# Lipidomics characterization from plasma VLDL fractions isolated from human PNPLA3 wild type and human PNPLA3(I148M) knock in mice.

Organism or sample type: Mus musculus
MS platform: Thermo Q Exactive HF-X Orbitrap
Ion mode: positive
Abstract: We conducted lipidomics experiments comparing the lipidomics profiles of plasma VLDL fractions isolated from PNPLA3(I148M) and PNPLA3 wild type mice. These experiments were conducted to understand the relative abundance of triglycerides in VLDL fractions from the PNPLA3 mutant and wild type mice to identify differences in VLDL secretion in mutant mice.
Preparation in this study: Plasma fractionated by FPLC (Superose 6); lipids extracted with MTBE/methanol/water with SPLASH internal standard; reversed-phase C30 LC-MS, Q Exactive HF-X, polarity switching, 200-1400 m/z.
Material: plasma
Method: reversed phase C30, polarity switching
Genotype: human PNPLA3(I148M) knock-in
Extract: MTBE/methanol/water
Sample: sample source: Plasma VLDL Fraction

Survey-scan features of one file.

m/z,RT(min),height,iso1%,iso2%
429.319,19.75,1.2e5,-,-
220.106,19.75,1.2e5,-,-
740.702,19.75,1.1e5,-,-
740.579,19.77,1.5e5,-,-
286.238,19.77,1.4e5,-,-
270.142,19.77,1.3e5,-,-
266.223,19.77,1.3e5,-,-
791.692,19.78,1.9e5,-,-
272.186,19.78,1.1e5,-,-
240.190,19.78,1.1e5,-,-
309.131,19.80,2.1e5,-,-
785.688,19.80,1.6e5,-,-
263.187,19.80,1.5e5,-,-
407.335,19.80,1.5e5,-,-
341.112,19.80,1.5e5,-,-
216.146,19.80,1.4e5,-,-
273.131,19.80,1.4e5,-,-
353.324,19.80,1.2e5,-,-
309.167,19.80,1.1e5,-,-
1039.809,19.81,2.1e5,-,-
217.120,19.81,1.3e5,-,-
210.099,19.81,1.2e5,-,-
432.238,19.81,1.2e5,-,-
867.726,19.81,1.2e5,-,-
243.020,19.81,1.1e5,-,-
329.193,19.83,2.2e5,-,-
329.157,19.83,1.4e5,-,-
208.145,19.83,1.2e5,-,-
344.176,19.84,3.4e5,-,-
994.788,19.84,2.3e5,82,-
496.385,19.84,1.6e5,-,-
283.187,19.84,1.6e5,-,-
241.070,19.84,1.4e5,-,-
265.133,19.84,1.4e5,-,-
311.208,19.84,1.3e5,-,-
297.203,19.84,1.2e5,-,-
814.715,19.86,1.9e5,-,-
735.638,19.86,1.8e5,-,-
278.160,19.86,1.6e5,-,-
409.312,19.87,2.8e5,-,-
